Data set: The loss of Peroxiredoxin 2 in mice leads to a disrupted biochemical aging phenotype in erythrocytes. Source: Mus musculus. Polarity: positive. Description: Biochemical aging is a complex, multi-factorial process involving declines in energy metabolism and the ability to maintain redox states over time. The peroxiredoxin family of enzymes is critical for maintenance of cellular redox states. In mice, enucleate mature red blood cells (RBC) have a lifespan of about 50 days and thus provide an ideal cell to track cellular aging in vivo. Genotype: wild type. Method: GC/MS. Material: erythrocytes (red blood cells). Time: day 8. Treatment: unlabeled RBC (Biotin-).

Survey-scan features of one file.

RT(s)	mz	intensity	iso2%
883	194.2	3.5e5	-
883	61.1	3.4e5	-
883	89.1	3.2e5	-
883	324.8	3.2e5	-
883	170.2	3.1e5	-
883	198.2	3.0e5	-
884	68.2	7.7e5	-
884	206.3	7.4e5	-
884	103.1	4.9e5	-
884	90.6	4.0e5	-
891	72.5	4.7e5	-
908	206.3	3.4e5	-
913	206.4	4.0e5	-
921	206.5	3.9e5	-
926	72.4	3.1e5	-
932	341.1	4.4e5	-
934	206.4	4.2e5	-
940	206.5	4.2e5	-
944	206.2	3.3e5	-
949	206.3	4.1e5	-
964	206.3	3.3e5	-
965	72.3	3.5e5	-
971	206.5	6.3e5	-
974	206.3	3.8e5	-
979	206.4	4.2e5	-
983	311.3	7.6e5	12
988	206.3	3.3e5	-
1004	72.5	3.3e5	-
1007	96.1	3.3e5	-
1012	341.1	4.2e5	-
1020	206.4	3.4e5	-
1033	206.4	5.5e5	-
1033	206.0	3.1e5	-
1036	280.6	3.5e5	-
1043	311.5	3.1e5	-
1043	311.3	4.0e5	10
1056	72.5	3.5e5	-
1057	206.5	4.4e5	-
1062	206.4	4.4e5	-
1066	206.4	3.9e5	-
